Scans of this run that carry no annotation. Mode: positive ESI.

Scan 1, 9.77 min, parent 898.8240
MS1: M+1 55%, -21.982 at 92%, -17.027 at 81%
m/z: 898.8123 601.5491 599.5378 603.5500 881.8000 551.5177 112.8612 114.9973 192.7756 312.7764 317.1436 334.1286 370.8148 372.9070
RelativeIntensity: 1.00 0.50 0.30 0.23 0.23 0.17 0.11 0.11 0.11 0.11 0.11 0.11 0.11 0.11

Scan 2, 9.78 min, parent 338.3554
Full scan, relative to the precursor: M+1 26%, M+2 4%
m/z: 71.0868 81.0731 83.0886 95.0878 97.1032 69.0715 79.0573 85.1042 111.1181 121.1029 135.1262 41.0406 43.0563 55.0562
RelativeIntensity: 1.00 0.60 0.60 0.60 0.60 0.40 0.40 0.40 0.40 0.40 0.40 0.20 0.20 0.20

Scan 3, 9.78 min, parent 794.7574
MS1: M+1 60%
m/z: 535.4767 549.5157 53.9100 111.1062 172.8648 211.7889 214.2462 215.1295 231.9959 247.8853 248.1066 278.7431 285.8979 301.2913
RelativeIntensity: 1.00 1.00 0.50 0.50 0.50 0.50 0.50 0.50 0.50 0.50 0.50 0.50 0.50 0.50

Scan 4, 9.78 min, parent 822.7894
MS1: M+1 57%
m/z: 549.5124 523.5019 551.5140 577.5543 786.8444 804.8596 46.0673 76.0095 142.0244 148.0836 164.8789 246.8354 290.9530 334.2979
RelativeIntensity: 1.00 0.67 0.67 0.67 0.67 0.67 0.33 0.33 0.33 0.33 0.33 0.33 0.33 0.33

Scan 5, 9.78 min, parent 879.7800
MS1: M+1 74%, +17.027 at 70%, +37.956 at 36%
m/z: 879.7889 161.9130 549.5091 578.5342 580.5574 606.5743 135.0935 141.0480 167.0715 167.9464 220.0592 316.2255 326.9411 333.9922
RelativeIntensity: 1.00 0.18 0.18 0.18 0.18 0.18 0.09 0.09 0.09 0.09 0.09 0.09 0.09 0.09

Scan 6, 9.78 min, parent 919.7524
m/z: 339.1255 525.0400 839.7904 865.7806 879.7931 138.9428 141.8168 153.1821 172.9054 173.8362 189.1071 201.1935 210.9022 254.9671
RelativeIntensity: 1.00 1.00 1.00 1.00 1.00 0.50 0.50 0.50 0.50 0.50 0.50 0.50 0.50 0.50

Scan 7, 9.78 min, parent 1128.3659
m/z: 355.0883 429.0898 577.1626 617.1841 183.0874 187.9185 205.1940 268.2316 281.0685 281.2052 283.7207 340.4000 347.2718 367.3182
RelativeIntensity: 1.00 1.00 1.00 1.00 0.50 0.50 0.50 0.50 0.50 0.50 0.50 0.50 0.50 0.50

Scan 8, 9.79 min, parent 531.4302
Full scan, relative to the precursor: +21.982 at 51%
m/z: 105.0047 73.0289 123.0127 345.2242 85.1055 55.0187 57.0713 71.0903 83.0873 88.9797 99.1189 111.1196 113.1315 227.1961
RelativeIntensity: 1.00 0.34 0.34 0.27 0.21 0.14 0.14 0.14 0.14 0.14 0.14 0.14 0.14 0.14

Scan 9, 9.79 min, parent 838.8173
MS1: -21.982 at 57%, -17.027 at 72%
m/z: 565.5397 551.5272 802.7479 94.9152 107.0175 126.0962 238.0781 271.3316 329.3698 364.4392 472.8408 537.5242 550.5176 572.7986
RelativeIntensity: 1.00 0.65 0.49 0.33 0.33 0.33 0.33 0.33 0.33 0.33 0.33 0.33 0.33 0.33

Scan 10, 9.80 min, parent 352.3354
m/z: 43.0194 84.0817 99.0825 102.1357 112.0191 141.0963 282.1698 331.3161 334.1719 107.0887 109.1168 122.0606 132.0933 134.0647
RelativeIntensity: 1.00 1.00 1.00 1.00 1.00 1.00 1.00 1.00 1.00 0.52 0.52 0.52 0.52 0.52

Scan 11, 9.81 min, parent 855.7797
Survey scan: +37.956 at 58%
m/z: 338.9157 544.4111 551.5203 596.6329 647.2175 775.7743 777.2781 796.6868 808.7234 819.8359 367.7654 395.1823 403.8961 414.4684
RelativeIntensity: 1.00 1.00 1.00 1.00 1.00 1.00 1.00 1.00 1.00 1.00 0.52 0.52 0.52 0.52

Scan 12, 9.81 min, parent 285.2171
m/z: 268.1026 69.0353 70.9020 81.0692 111.1195 131.0744 137.0706 147.0967 150.9516 178.1953 211.1001 223.9897 228.1057 241.0734
RelativeIntensity: 1.00 0.50 0.50 0.50 0.50 0.50 0.50 0.50 0.50 0.50 0.50 0.50 0.50 0.50

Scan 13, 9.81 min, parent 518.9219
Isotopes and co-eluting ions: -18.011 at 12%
m/z: 500.9141 422.9286 300.9400 482.8988 123.9512 142.9974 155.8759 178.9446 196.0675 221.8139 226.1085 240.9665 295.9218 300.7060
RelativeIntensity: 1.00 0.57 0.43 0.43 0.14 0.14 0.14 0.14 0.14 0.14 0.14 0.14 0.14 0.14

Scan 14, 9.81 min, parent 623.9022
m/z: 221.0923 369.1384 72.9532 153.1090 155.1153 155.8548 174.2180 179.2305 181.0034 185.1583 203.8373 207.0381 221.2512 238.0737
RelativeIntensity: 1.00 1.00 0.50 0.50 0.50 0.50 0.50 0.50 0.50 0.50 0.50 0.50 0.50 0.50

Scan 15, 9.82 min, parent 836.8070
m/z: 537.4946 563.5226 340.2054 456.8127 549.4957 565.5495 577.5575 712.8019 92.0684 147.1700 162.9500 174.1383 175.9847 183.1216
RelativeIntensity: 1.00 1.00 0.67 0.67 0.67 0.67 0.67 0.67 0.33 0.33 0.33 0.33 0.33 0.33

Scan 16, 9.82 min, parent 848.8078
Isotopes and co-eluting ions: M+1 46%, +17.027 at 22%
m/z: 549.5056 575.5328 577.5609 848.8107 258.9295 318.2755 563.5260 706.3068 184.1385 205.2604 210.9490 214.9770 233.2133 237.2331
RelativeIntensity: 1.00 0.75 0.75 0.75 0.50 0.50 0.50 0.50 0.25 0.25 0.25 0.25 0.25 0.25

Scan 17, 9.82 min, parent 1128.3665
m/z: 429.1012 355.0908 549.5056 960.7206 963.4756 197.8129 221.0944 247.8233 265.1332 279.9809 281.0566 295.1269 300.2383 303.6792
RelativeIntensity: 1.00 0.50 0.50 0.50 0.50 0.25 0.25 0.25 0.25 0.25 0.25 0.25 0.25 0.25

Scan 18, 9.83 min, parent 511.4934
m/z: 142.8429 142.9538 199.0304 367.4475 422.8882 455.0783 156.0778 162.0293 163.1421 164.0642 164.8915 166.1029 177.1164 183.9003
RelativeIntensity: 1.00 1.00 1.00 1.00 1.00 1.00 0.52 0.52 0.52 0.52 0.52 0.52 0.52 0.52

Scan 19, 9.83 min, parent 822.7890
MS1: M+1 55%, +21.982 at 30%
m/z: 822.7924 549.5090 551.5303 523.5115 71.0429 190.8544 249.2147 274.9480 295.8856 313.2833 323.1758 344.2456 346.2877 389.2153
RelativeIntensity: 1.00 0.94 0.68 0.52 0.34 0.34 0.34 0.34 0.34 0.34 0.34 0.34 0.34 0.34

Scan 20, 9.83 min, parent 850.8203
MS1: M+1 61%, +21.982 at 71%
m/z: 577.5441 551.5172 46.0663 549.5090 579.5554 109.8830 182.7814 265.9669 319.2692 404.2098 499.4464 576.5313 591.5565 605.5882
RelativeIntensity: 1.00 0.42 0.18 0.18 0.18 0.12 0.12 0.12 0.12 0.12 0.12 0.12 0.12 0.12

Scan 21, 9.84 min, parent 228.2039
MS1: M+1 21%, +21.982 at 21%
m/z: 223.7669 67.0622 97.0658 109.1051 127.9605 166.1174 172.2057 223.9687 224.2170 225.8508 226.0959 41.0253 104.0650 159.8382
RelativeIntensity: 1.00 0.50 0.50 0.50 0.50 0.50 0.50 0.50 0.50 0.50 0.50 0.43 0.43 0.43

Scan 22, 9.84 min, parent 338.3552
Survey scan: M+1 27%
m/z: 57.0713 114.0917 69.0692 81.0718 83.0873 97.1032 55.0552 71.0868 109.1036 111.1195 125.0976 156.1428 67.0587 78.8924
RelativeIntensity: 1.00 1.00 0.80 0.80 0.80 0.80 0.60 0.60 0.60 0.60 0.60 0.60 0.40 0.40

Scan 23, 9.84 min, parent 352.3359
m/z: 81.0730 135.1212 74.0593 97.0949 107.8726 123.0844 130.0932 176.1246 207.0078 208.0160 243.0566 249.9207 303.3145 316.7755
RelativeIntensity: 1.00 1.00 0.50 0.50 0.50 0.50 0.50 0.50 0.50 0.50 0.50 0.50 0.50 0.50

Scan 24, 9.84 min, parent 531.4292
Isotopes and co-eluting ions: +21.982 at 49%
m/z: 105.0018 88.9797 345.2189 486.1470 57.0692 73.0337 85.0990 97.1060 124.1265 160.2062 169.1871 186.8892 281.0685 410.7203
RelativeIntensity: 1.00 0.67 0.67 0.67 0.33 0.33 0.33 0.33 0.33 0.33 0.33 0.33 0.33 0.33

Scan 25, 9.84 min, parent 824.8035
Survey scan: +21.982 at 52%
m/z: 551.5337 156.0866 173.8362 416.3561 565.5396 579.3693 579.5588 717.8350 781.1228 149.1029 161.1218 218.1060 224.1581 242.1067
RelativeIntensity: 1.00 0.50 0.50 0.50 0.50 0.50 0.50 0.50 0.50 0.25 0.25 0.25 0.25 0.25

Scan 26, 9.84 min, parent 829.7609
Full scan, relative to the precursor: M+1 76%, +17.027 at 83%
m/z: 829.7690 551.5204 733.8698 313.8881 690.2455 696.0806 788.8127 811.8440 152.9560 153.8106 157.0132 194.9906 196.7943 203.2278
RelativeIntensity: 1.00 0.29 0.29 0.19 0.19 0.19 0.19 0.19 0.10 0.10 0.10 0.10 0.10 0.10

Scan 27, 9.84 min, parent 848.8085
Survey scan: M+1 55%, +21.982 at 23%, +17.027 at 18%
m/z: 848.8109 577.5374 549.5156 575.5464 829.7286 117.9593 213.1593 295.1125 454.7246 545.4119 547.4815 551.5403 592.6098 673.5735
RelativeIntensity: 1.00 0.80 0.60 0.60 0.60 0.40 0.40 0.40 0.40 0.40 0.40 0.40 0.40 0.40

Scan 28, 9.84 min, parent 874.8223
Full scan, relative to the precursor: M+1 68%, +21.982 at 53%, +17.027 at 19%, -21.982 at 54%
m/z: 575.5262 874.8270 577.5475 601.5417 603.5771 622.6497 652.8395 750.4359 807.7567 838.8172 142.9706 150.1498 150.9499 152.1645
RelativeIntensity: 1.00 0.89 0.64 0.64 0.32 0.32 0.32 0.32 0.32 0.32 0.16 0.16 0.16 0.16

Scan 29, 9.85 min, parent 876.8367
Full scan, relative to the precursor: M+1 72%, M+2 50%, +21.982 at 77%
m/z: 577.5480 603.5569 876.8407 579.5526 575.5334 605.5680 859.8162 294.9607 578.5515 591.5639 760.7935 840.7565 144.8725 176.9127
RelativeIntensity: 1.00 0.63 0.60 0.28 0.25 0.13 0.09 0.07 0.07 0.07 0.07 0.07 0.04 0.04

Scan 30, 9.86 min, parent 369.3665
m/z: 369.3684 54.0122 81.0706 161.1398 194.1576 204.1507 208.8440 215.1812 236.0530 251.0553 264.8018 266.9581 294.9510 324.3393
RelativeIntensity: 1.00 0.50 0.50 0.50 0.50 0.50 0.50 0.50 0.50 0.50 0.50 0.50 0.50 0.50

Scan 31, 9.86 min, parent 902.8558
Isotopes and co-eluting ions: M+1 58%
m/z: 603.5534 902.8658 605.5749 601.5594 602.5560 885.8484 777.8041 795.7994 866.8112
RelativeIntensity: 1.00 0.55 0.09 0.06 0.06 0.06 0.04 0.04 0.04

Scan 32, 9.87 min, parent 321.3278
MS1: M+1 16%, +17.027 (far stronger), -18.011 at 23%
m/z: 149.0290 51.9328 74.0351 97.9122 176.7985 204.8578 225.8275 226.7937 239.8224 261.8890 276.8994 287.2538 295.9845 144.9112
RelativeIntensity: 1.00 0.40 0.40 0.40 0.40 0.40 0.40 0.40 0.40 0.40 0.40 0.40 0.40 0.20

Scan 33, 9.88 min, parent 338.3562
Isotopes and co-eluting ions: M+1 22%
m/z: 83.0872 69.0715 57.0723 81.0717 97.1018 95.0863 71.0879 135.1212 114.0946 85.1028 43.0553 55.0552 109.1036 100.0796
RelativeIntensity: 1.00 0.77 0.68 0.64 0.59 0.54 0.53 0.46 0.39 0.38 0.32 0.30 0.28 0.27

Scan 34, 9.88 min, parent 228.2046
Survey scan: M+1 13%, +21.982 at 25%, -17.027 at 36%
m/z: 95.0863 83.0872 67.0575 81.0705 109.1036 55.0562 57.0712 43.0240 44.0346 46.9384 49.9687 61.9566 65.9322 69.0738
RelativeIntensity: 1.00 0.55 0.41 0.41 0.41 0.28 0.28 0.14 0.14 0.14 0.14 0.14 0.14 0.14

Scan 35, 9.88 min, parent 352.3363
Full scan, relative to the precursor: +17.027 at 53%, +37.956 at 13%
m/z: 102.0945 282.1673 43.0452 57.0500 58.0747 69.0352 93.0459 97.1032 101.0633 109.1021 110.0642 114.9715 116.1150 122.1040
RelativeIntensity: 1.00 1.00 0.50 0.50 0.50 0.50 0.50 0.50 0.50 0.50 0.50 0.50 0.50 0.50

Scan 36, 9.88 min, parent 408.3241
m/z: 81.0224 108.0434 53.9884 85.0691 94.0313 106.0948 137.0788 173.0735 179.1383 180.1026 189.1592 208.1132 208.7807 214.7935
RelativeIntensity: 1.00 1.00 0.50 0.50 0.50 0.50 0.50 0.50 0.50 0.50 0.50 0.50 0.50 0.50

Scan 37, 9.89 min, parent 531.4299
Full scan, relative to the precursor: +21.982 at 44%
m/z: 105.0032 85.1028 73.0276 111.1210 123.0079 129.1236 177.0246 291.1998 345.2318 43.9572 53.0620 71.0903 75.9250 77.0064
RelativeIntensity: 1.00 0.31 0.21 0.21 0.21 0.21 0.21 0.21 0.21 0.10 0.10 0.10 0.10 0.10

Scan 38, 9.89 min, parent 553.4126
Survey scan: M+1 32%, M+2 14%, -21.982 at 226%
m/z: 553.4196 313.1911 237.8764 47.0434 110.0333 116.1529 121.0998 139.1516 149.0839 155.1240 156.9603 161.1074 164.9600 186.1693
RelativeIntensity: 1.00 0.67 0.34 0.17 0.17 0.17 0.17 0.17 0.17 0.17 0.17 0.17 0.17 0.17

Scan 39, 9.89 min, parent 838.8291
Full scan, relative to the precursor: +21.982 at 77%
m/z: 565.5427 838.8168 537.5108 759.7462 180.1875 184.1518 205.1496 209.8726 217.1190 224.9688 230.1798 232.8292 248.0976 252.2655
RelativeIntensity: 1.00 0.35 0.23 0.23 0.12 0.12 0.12 0.12 0.12 0.12 0.12 0.12 0.12 0.12

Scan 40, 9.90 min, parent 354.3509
m/z: 340.9260 285.9070 341.9232 313.9175 62.9294 312.9198 81.0717 87.0428 182.0920 41.0396 59.0512 67.0552 69.0702 71.0878
RelativeIntensity: 1.00 0.96 0.79 0.46 0.34 0.34 0.27 0.21 0.21 0.14 0.14 0.14 0.14 0.14

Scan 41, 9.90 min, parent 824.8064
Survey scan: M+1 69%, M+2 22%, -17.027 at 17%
m/z: 551.5295 717.8227 523.4946 565.5221 824.8040 537.5005 579.5410 607.5949 177.1012 337.1299 346.0048 400.3222 475.0122 528.9203
RelativeIntensity: 1.00 0.39 0.35 0.32 0.32 0.19 0.19 0.19 0.13 0.13 0.13 0.13 0.13 0.13

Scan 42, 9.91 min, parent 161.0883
m/z: 120.0611 43.9917 67.0276 118.0523 151.9269 41.0396 48.0074 48.9162 51.0132 52.9075 53.9564 59.9945 61.9422 63.8941
RelativeIntensity: 1.00 0.50 0.50 0.50 0.50 0.43 0.43 0.43 0.43 0.43 0.43 0.43 0.43 0.43

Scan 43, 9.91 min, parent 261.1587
m/z: 55.0562 94.0735 96.1086 135.0868 242.9380 244.1267 92.0211 93.8800 94.9479 97.0726 100.8514 103.9258 158.9827 161.9325
RelativeIntensity: 1.00 1.00 1.00 1.00 1.00 1.00 0.86 0.86 0.86 0.86 0.86 0.86 0.86 0.86

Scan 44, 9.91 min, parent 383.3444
m/z: 58.0596 182.9788 208.1130 237.0943 312.0751 333.2858 349.0912 357.3238 363.9290 369.7539 233.1057 233.9368 236.7482 239.9333
RelativeIntensity: 1.00 1.00 1.00 1.00 1.00 1.00 1.00 1.00 1.00 1.00 0.86 0.86 0.86 0.86

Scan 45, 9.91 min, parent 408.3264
m/z: 310.1119 74.9375 88.1253 180.0836 191.2329 208.1049 236.0114 253.1366 336.9416 391.1385 401.7294 251.1616 256.7876 261.8229
RelativeIntensity: 1.00 0.50 0.50 0.50 0.50 0.50 0.50 0.50 0.50 0.50 0.50 0.43 0.43 0.43

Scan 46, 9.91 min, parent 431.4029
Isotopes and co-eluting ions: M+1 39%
m/z: 163.1598 106.9926 408.3251 260.0997 261.0957 264.7394 266.3196 273.1143 273.3025 275.9645 280.1217 283.0554 283.3345 285.3441
RelativeIntensity: 1.00 0.50 0.50 0.43 0.43 0.43 0.43 0.43 0.43 0.43 0.43 0.43 0.43 0.43

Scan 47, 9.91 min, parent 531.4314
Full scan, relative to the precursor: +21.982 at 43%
m/z: 105.0017 73.0300 97.1017 57.0691 88.9770 123.0125 345.2210 47.9305 48.9379 71.0867 85.1028 99.1201 107.0188 111.1150
RelativeIntensity: 1.00 0.60 0.60 0.40 0.40 0.40 0.40 0.20 0.20 0.20 0.20 0.20 0.20 0.20

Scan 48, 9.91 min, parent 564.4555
m/z: 120.9976 484.8148 510.8546 511.3026 85.1067 90.9176 96.0838 105.9210 120.1119 127.1350 133.0851 144.9753 187.8970 193.0270
RelativeIntensity: 1.00 1.00 1.00 1.00 0.50 0.50 0.50 0.50 0.50 0.50 0.50 0.50 0.50 0.50

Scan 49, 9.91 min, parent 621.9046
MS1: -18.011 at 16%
m/z: 621.9091 525.9058 603.8801 119.9010 507.9048 103.9946 104.8894 133.8970 147.8475 164.1270 177.1161 195.1886 225.1351 231.2106
RelativeIntensity: 1.00 0.44 0.33 0.22 0.22 0.11 0.11 0.11 0.11 0.11 0.11 0.11 0.11 0.11

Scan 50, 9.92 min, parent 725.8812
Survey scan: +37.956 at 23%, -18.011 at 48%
m/z: 629.8832 646.8129 53.9935 157.8824 160.1010 177.1966 190.1945 195.0276 199.9075 211.8438 224.9770 232.9620 243.0979 249.8692
RelativeIntensity: 1.00 0.67 0.33 0.33 0.33 0.33 0.33 0.33 0.33 0.33 0.33 0.33 0.33 0.33

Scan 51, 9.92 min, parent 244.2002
m/z: 83.0872 69.0726 81.0717 142.0326 67.0586 84.0468 93.0743 97.1031 101.9567 105.0737 107.0886 112.0487 149.9189 181.1129
RelativeIntensity: 1.00 0.76 0.76 0.76 0.50 0.50 0.50 0.50 0.50 0.50 0.50 0.50 0.50 0.50

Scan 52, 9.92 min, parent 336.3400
m/z: 81.0729 57.0765 67.0529 69.0726 89.0592 102.0546 111.1224 139.0072 149.0203 157.0553 184.9727 203.0974 292.2317 301.2201
RelativeIntensity: 1.00 0.66 0.66 0.66 0.66 0.66 0.66 0.66 0.66 0.66 0.66 0.66 0.66 0.66

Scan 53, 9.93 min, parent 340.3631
m/z: 44.0504 90.0593 96.0907 43.0212 55.0541 57.0701 59.0533 69.0714 71.0890 83.0859 87.0442 111.0868 125.0645 149.0255
RelativeIntensity: 1.00 0.79 0.60 0.40 0.40 0.40 0.40 0.40 0.40 0.40 0.40 0.40 0.40 0.40

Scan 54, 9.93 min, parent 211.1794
m/z: 93.0674 138.0990 184.0886 194.0788 40.0223 52.0533 67.0356 70.0654 80.9869 88.0408 91.0556 94.0952 107.0871 125.0723
RelativeIntensity: 1.00 1.00 1.00 1.00 0.50 0.50 0.50 0.50 0.50 0.50 0.50 0.50 0.50 0.50

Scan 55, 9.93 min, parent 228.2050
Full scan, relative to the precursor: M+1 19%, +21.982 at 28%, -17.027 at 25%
m/z: 95.0889 67.0552 55.0551 81.0742 109.1078 41.0396 45.0371 69.0714 79.0559 83.0845 91.0583 53.0783 57.0744 65.0371
RelativeIntensity: 1.00 0.42 0.33 0.33 0.25 0.17 0.17 0.17 0.17 0.17 0.17 0.08 0.08 0.08

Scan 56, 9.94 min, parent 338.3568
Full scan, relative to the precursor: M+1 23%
m/z: 83.0884 97.1017 69.0725 57.0701 71.0854 86.0596 81.0716 95.0876 121.1042 114.0960 109.1034 111.0808 55.0561 135.1194
RelativeIntensity: 1.00 0.70 0.53 0.47 0.45 0.40 0.40 0.36 0.33 0.30 0.24 0.23 0.22 0.22

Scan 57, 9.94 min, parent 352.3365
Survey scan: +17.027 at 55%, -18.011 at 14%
m/z: 81.0716 79.0571 87.0467 97.0670 107.0900 109.1034 121.1089 240.0986 334.1945 110.1054 111.0823 114.0960 123.1231 125.1005
RelativeIntensity: 1.00 0.67 0.67 0.67 0.67 0.67 0.67 0.67 0.67 0.33 0.33 0.33 0.33 0.33

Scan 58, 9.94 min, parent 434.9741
m/z: 43.9507 109.1034 195.1257 252.1290 280.1404 138.1783 139.0585 141.9973 143.0728 147.1220 149.0769 150.0961 152.9349 156.9812
RelativeIntensity: 1.00 1.00 1.00 1.00 1.00 0.50 0.50 0.50 0.50 0.50 0.50 0.50 0.50 0.50

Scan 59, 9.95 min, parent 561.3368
m/z: 534.3217 517.2972 489.3026 46.0663 95.0862 142.8627 162.9085 167.0367 167.1765 177.8144 180.1646 185.1637 200.0723 204.9138
RelativeIntensity: 1.00 0.65 0.30 0.18 0.12 0.12 0.12 0.12 0.12 0.12 0.12 0.12 0.12 0.12

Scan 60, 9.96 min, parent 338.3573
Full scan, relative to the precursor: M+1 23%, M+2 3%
m/z: 83.0884 69.0702 97.1030 81.0716 57.0712 135.1209 95.0875 114.0944 100.0752 71.0866 121.1027 111.1193 109.1063 107.0885
RelativeIntensity: 1.00 0.92 0.90 0.59 0.45 0.41 0.41 0.37 0.36 0.35 0.35 0.35 0.34 0.29

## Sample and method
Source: Homo sapiens
Instrument: ABI Sciex 6600 TripleTOF
This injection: genotype: wild type; strain: MCF-7; material: breast cancer cells; chromatography: Reversed phase; ACQUITY UPLC BEH Amide (100 x 2.1mm,1.7um)
Dataset: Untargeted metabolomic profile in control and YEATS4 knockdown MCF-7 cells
